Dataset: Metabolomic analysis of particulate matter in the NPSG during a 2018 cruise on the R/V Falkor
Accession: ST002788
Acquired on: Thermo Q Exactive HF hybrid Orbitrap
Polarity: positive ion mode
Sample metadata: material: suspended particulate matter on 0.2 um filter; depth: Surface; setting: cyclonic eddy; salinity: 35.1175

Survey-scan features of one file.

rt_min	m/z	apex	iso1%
2.04	114.092	7.9e5	-
2.04	183.102	7.2e5	11
2.04	115.076	6.1e5	-
2.04	118.065	6.1e5	-
2.04	227.128	5.9e5	-
2.04	109.065	5.8e5	-
2.05	138.091	5.7e6	8
2.05	95.086	8.1e5	-
2.05	239.139	5.1e5	-
2.05	141.091	3.8e5	-
2.07	202.180	3.9e5	-
2.10	152.071	1.7e6	9
2.10	132.102	3.4e5	-
2.16	151.097	3.4e5	-
2.26	171.113	6.8e5	9
2.26	104.071	6.5e5	-
2.26	168.066	5.5e5	-
2.26	141.051	5.4e5	-
2.26	122.007	4.8e5	14
2.26	124.041	4.2e5	-
2.26	182.118	3.6e5	-
2.27	212.095	1.3e6	-
2.27	124.076	3.7e5	-
2.47	123.055	1.2e6	7
2.90	121.101	5.2e5	-
2.93	111.081	1.0e6	-
2.95	355.934	4.0e5	-
2.96	144.982	3.7e6	-
2.96	146.980	1.6e6	5
2.96	353.936	9.2e5	-
2.96	235.913	3.7e5	-
3.01	233.915	4.2e5	-
3.09	139.050	4.8e5	-
3.12	121.040	7.2e5	-
3.16	171.084	2.2e6	-
3.18	153.074	1.5e6	-
3.21	124.039	3.3e6	7
3.24	150.113	7.9e5	7
3.30	214.064	4.6e5	-
3.33	137.096	5.2e5	-
3.35	97.065	1.4e6	-
3.35	139.075	5.8e5	-
3.35	179.107	3.4e5	-
3.45	181.127	3.5e5	-
3.51	268.104	7.6e6	10
3.51	92.037	1.0e6	-
3.62	130.086	5.5e5	-
3.73	265.004	6.7e5	-
3.81	136.062	7.0e6	5
3.82	137.059	6.1e5	-
3.82	139.053	4.4e5	-
3.84	101.060	3.5e5	-
3.85	388.036	4.9e5	-
3.91	128.954	1.7e7	-
3.91	62.982	5.1e6	-
3.91	87.092	2.8e6	-
3.91	168.946	2.7e6	-
3.91	234.918	1.6e6	-
3.91	101.071	7.9e5	-
3.91	274.910	7.2e5	-
3.91	111.092	7.0e5	-
3.91	64.017	6.3e5	-
3.91	98.072	3.6e5	-
4.08	181.102	5.9e5	-
4.20	218.139	1.5e6	12
4.20	334.186	4.5e5	-
4.23	62.061	3.9e6	-
4.23	153.091	4.3e5	-
4.25	99.045	4.6e5	-
4.26	250.988	8.6e6	2
4.26	336.202	5.1e5	-
4.26	278.160	3.7e5	-
4.28	318.191	3.5e5	-
4.29	138.055	1.9e8	8
4.29	94.066	1.5e6	7
4.29	166.086	1.2e6	12
4.29	312.041	1.0e6	-
4.29	120.081	1.0e6	10
4.29	139.052	6.9e5	-
4.41	154.053	1.8e6	5
4.41	92.037	1.1e6	-
4.46	123.081	2.7e6	-
4.46	268.014	6.5e5	-
4.46	211.133	4.5e5	-
4.49	174.022	5.5e5	-
4.58	83.061	1.7e6	-
4.61	100.076	1.0e6	-
4.66	196.108	1.0e6	-
4.79	137.046	2.6e6	-
4.79	112.051	1.1e6	5
4.79	159.028	6.3e5	-
4.81	61.040	9.6e5	-
4.94	144.102	4.3e6	-
4.96	94.046	8.7e5	-
4.96	206.139	3.6e5	-
4.96	384.109	3.4e5	-
4.99	145.105	3.5e5	-
5.02	132.102	6.0e6	-
5.02	219.170	4.9e5	-
5.03	92.037	1.2e6	-
5.05	207.170	1.0e6	14
5.08	133.105	3.9e5	-
5.12	492.056	5.4e5	-
5.14	213.066	5.4e5	-
5.15	76.248	3.5e5	-
5.18	76.076	3.0e8	3
5.18	151.144	2.4e8	7
5.18	401.125	3.4e7	9
5.18	463.047	6.4e5	-
5.20	152.141	1.8e6	7
5.23	77.073	1.2e6	-
5.24	179.024	3.8e5	-
5.26	490.058	1.2e6	-
5.35	162.112	8.0e5	-
5.35	326.056	7.6e5	-
5.38	127.073	5.4e5	-
5.39	117.049	5.9e6	3
5.39	139.030	4.9e5	-
5.39	184.064	4.0e5	-
5.41	83.061	1.5e6	-
5.41	256.080	9.5e5	-
5.42	112.051	1.2e6	-
5.42	106.087	9.5e5	6
5.48	206.121	3.8e5	-
5.50	181.012	3.2e7	-
5.50	179.005	1.1e6	-
5.51	90.092	3.6e6	5
5.51	180.008	6.5e5	-
5.54	182.015	1.0e6	-
5.56	204.123	1.5e6	9
5.57	83.061	1.8e6	-
5.59	193.155	1.2e7	-
5.59	118.418	4.7e5	-
5.62	133.099	3.9e5	-
5.63	194.158	9.9e5	-
5.68	120.091	3.0e6	8
5.68	140.068	1.9e6	-
5.68	123.100	5.5e5	-
5.68	118.180	3.5e5	-
5.69	141.066	4.0e6	7
5.69	235.165	3.2e6	9
5.69	176.139	1.8e6	10
5.69	257.147	1.1e6	14
5.71	117.993	3.5e5	-
5.75	118.086	7.1e8	6
5.75	124.100	2.1e7	-
5.75	83.061	2.1e6	6
5.75	123.097	6.0e5	-
5.77	119.084	2.7e6	-
5.78	157.097	8.3e5	-
5.78	118.154	6.0e5	-
5.78	118.020	3.7e5	-
5.80	117.756	7.6e5	-
5.83	291.070	2.3e6	-
5.86	76.076	9.4e7	4
5.86	128.954	1.8e7	-
5.86	151.144	1.8e7	-
5.86	138.055	8.8e6	7
5.86	401.125	7.6e6	-
5.86	62.982	4.2e6	-
5.86	87.092	4.0e6	-
5.86	234.918	1.8e6	-
5.86	168.946	1.6e6	-
5.86	326.056	1.1e6	-
5.86	274.911	9.4e5	-
5.86	111.092	8.2e5	-
5.86	113.108	7.1e5	-
5.86	124.087	6.4e5	-
5.86	94.066	5.7e5	-
5.86	64.017	4.5e5	-
5.86	98.072	4.0e5	-
5.86	202.180	4.0e5	-
5.87	353.936	9.9e5	-
5.89	269.088	1.1e6	-
5.89	153.077	9.9e5	-
5.90	137.046	4.7e6	5
6.02	100.076	9.3e5	-
6.02	227.128	5.8e5	-
6.02	137.096	5.1e5	-
6.02	336.202	4.8e5	17
6.02	334.186	4.8e5	-
6.02	211.133	4.1e5	-
6.02	278.160	3.8e5	-
6.02	239.139	3.7e5	-
6.08	92.037	1.0e6	-
6.10	248.149	3.6e5	-
6.10	355.934	3.4e5	-
6.11	123.081	2.4e6	-
6.11	118.065	5.9e5	-
6.13	95.086	6.8e5	-
6.17	160.097	2.2e6	8
6.19	111.081	9.8e5	-
6.19	296.046	6.8e5	-
6.19	115.076	5.5e5	-
6.19	139.075	5.3e5	-
6.20	109.065	5.4e5	-
6.20	113.060	3.8e5	-
6.22	91.055	3.5e5	-
6.28	138.055	4.1e7	8
6.31	176.128	4.9e5	-
6.40	186.113	3.4e5	-
6.42	76.076	1.7e7	-
6.42	128.954	9.7e6	-
6.42	62.982	2.7e6	-
6.42	168.946	1.8e6	-
6.42	234.918	1.0e6	-
6.42	87.092	8.8e5	-
6.42	122.007	6.4e5	-
6.42	274.910	4.9e5	-
6.42	124.076	3.4e5	-
6.43	183.102	5.9e5	-
6.45	169.086	1.1e6	-
6.45	312.041	1.0e6	-
6.51	97.065	1.2e6	-
6.51	185.092	7.2e5	12
6.51	99.045	4.4e5	-
6.51	158.081	3.5e5	-
6.52	175.108	7.7e5	-
6.57	170.118	8.1e5	-
6.57	153.091	4.0e5	-
6.59	139.050	4.7e5	-
6.63	209.084	6.7e5	9
6.63	168.066	6.1e5	-
6.68	162.112	4.1e7	7
6.68	152.057	2.4e7	6
6.68	174.039	6.2e6	6
6.68	155.054	6.2e6	5
6.68	177.036	1.6e6	6
6.68	325.088	7.1e5	-
6.68	153.054	5.3e5	-
6.68	213.109	3.8e5	-
6.68	328.086	3.8e5	-
6.74	163.116	2.6e6	-
6.76	146.118	1.0e6	9
6.80	148.097	3.6e6	7
6.80	144.982	2.8e6	-
6.80	236.149	2.1e6	9
6.80	104.071	1.9e6	5
6.80	146.980	1.3e6	-
6.82	180.102	5.4e6	11
6.82	173.092	8.0e5	-
6.86	62.061	4.5e6	3
6.89	121.032	1.8e7	4
6.89	165.058	3.4e6	5
6.89	147.047	3.3e6	6
6.89	189.123	1.1e6	8
6.91	166.086	5.1e5	10
6.92	160.097	6.1e6	7
6.96	72.081	6.1e5	-
7.00	109.102	5.0e5	-
7.02	126.137	8.1e5	-
7.02	130.086	4.5e5	-
7.11	122.081	1.9e6	6
7.17	160.133	6.6e6	8
7.19	101.060	3.4e5	-
7.22	171.113	8.0e5	-
7.23	155.081	1.3e7	8
7.28	178.107	5.7e5	-
7.40	158.118	4.5e5	-
7.42	100.025	3.4e5	-
7.43	116.071	8.2e6	5
7.43	121.101	5.0e5	-
7.43	77.110	3.9e5	-
7.45	123.115	4.0e6	6
7.45	122.108	9.9e5	-
7.45	70.066	8.6e5	-
7.45	225.983	7.0e5	-
7.45	176.128	7.0e5	11
7.45	126.895	3.9e5	-
7.51	143.082	2.0e6	-
7.62	141.051	1.4e6	-
7.62	227.980	8.1e5	-
7.63	123.041	8.8e6	12
7.63	144.102	7.7e6	7
7.63	164.067	4.1e6	11
7.63	152.071	1.6e6	9
7.63	139.018	5.8e5	-
7.63	97.992	4.3e5	-
7.72	82.014	4.8e5	-
7.77	166.065	6.3e5	-
7.77	161.063	3.5e5	-
7.78	182.081	3.5e5	-
7.80	124.044	3.9e5	-
7.88	166.086	1.1e6	10
7.92	132.102	3.3e7	7
7.94	250.988	1.2e7	2
7.94	76.076	2.5e6	-
7.94	160.097	2.2e6	9
7.94	338.342	1.1e6	-
7.94	61.040	1.1e6	-
7.94	268.014	9.1e5	-
7.94	265.004	9.1e5	-
7.94	80.948	8.3e5	-
7.94	138.055	5.5e5	-
7.94	282.279	3.9e5	25
8.16	162.113	9.8e6	8
8.16	63.027	5.2e5	-
8.19	135.047	1.1e8	6
8.19	136.047	8.0e5	-
8.21	179.074	3.8e6	8
8.25	146.118	3.6e6	8
8.27	193.089	2.4e6	9
8.27	131.070	7.5e5	-
8.30	129.066	4.6e6	-
8.38	212.095	2.7e6	-
8.48	357.166	6.7e5	18
8.53	246.097	5.0e5	11
8.58	236.149	2.5e6	11
8.67	118.087	4.5e6	5
8.67	132.102	9.3e5	-
8.67	138.055	7.3e5	-
8.67	716.025	4.1e5	-
8.67	76.076	3.7e5	-
8.67	720.019	3.7e5	-
8.75	101.108	6.8e5	-
8.90	289.139	5.7e6	12
8.98	176.128	1.1e6	9
8.99	148.106	2.3e6	12
8.99	165.133	4.6e5	15
9.02	74.097	1.3e7	4
9.07	192.123	3.8e5	-
9.09	118.087	8.2e6	6
9.09	135.048	1.8e6	-
9.09	132.102	6.8e5	-
9.09	718.021	6.5e5	-
9.09	716.025	6.1e5	-
9.09	720.020	5.3e5	-
9.09	111.092	4.6e5	-
9.09	343.006	4.3e5	-
9.09	116.119	4.2e5	-
9.09	87.092	4.2e5	-
9.12	195.069	4.0e5	-
9.15	340.047	2.6e6	-
9.15	336.053	1.7e6	-
9.15	177.044	1.3e6	-
9.15	450.048	4.7e5	-
9.18	269.125	3.6e5	-
9.19	104.107	7.1e7	5
9.19	391.053	8.4e5	-
9.19	116.107	8.3e5	8
9.19	393.050	8.2e5	-
9.19	605.063	4.4e5	-
9.21	713.067	1.3e7	13
9.21	711.070	1.0e7	15
9.21	717.061	5.7e6	7
9.21	252.144	5.2e6	11
9.21	709.073	5.1e6	15
9.21	338.050	3.3e6	-
9.21	446.054	2.0e6	16
9.21	444.057	1.7e6	18
9.21	552.060	1.3e6	-
9.21	179.041	1.3e6	-
9.21	553.059	1.2e6	-
9.21	499.057	1.2e6	-
9.21	707.076	1.1e6	-
9.21	554.057	1.1e6	57
9.21	342.044	1.1e6	-
9.21	716.062	1.0e6	-
9.21	501.054	9.3e5	7
9.21	497.060	9.2e5	-
9.21	551.062	9.1e5	-
9.21	285.047	8.8e5	-
9.21	721.055	7.2e5	8
9.21	287.044	6.0e5	-
9.21	442.060	5.9e5	-
9.21	283.050	5.9e5	-
9.21	550.063	5.8e5	-
9.21	607.060	4.9e5	40
9.21	181.038	4.4e5	-
9.21	873.075	3.9e5	85
9.21	389.056	3.7e5	-
9.21	495.063	3.6e5	-
9.21	660.064	3.5e5	-
9.21	658.067	3.5e5	-
9.24	101.108	4.2e5	-
9.26	121.068	9.7e5	-
9.26	201.123	4.5e5	-
9.26	395.048	4.4e5	-
9.26	339.048	3.7e5	-
9.29	127.087	6.6e5	-
9.30	245.113	2.3e6	11
9.30	137.063	7.2e5	6
9.30	164.128	4.0e5	-
9.32	115.087	1.4e6	6
9.32	103.087	7.2e5	-
9.32	130.098	3.8e5	-
9.33	179.074	5.6e6	8
9.33	117.055	5.0e5	7
9.38	76.076	1.7e6	-
9.38	60.065	7.6e5	-
9.38	87.092	4.4e5	-
9.39	194.010	2.4e6	-
9.39	196.007	2.0e6	-
9.39	198.004	4.7e5	-
9.41	152.983	1.5e6	13
9.41	170.994	6.6e5	12
9.47	156.984	6.5e5	-
9.50	176.092	7.3e5	9
9.50	198.011	5.4e5	-
9.50	289.930	4.0e5	26
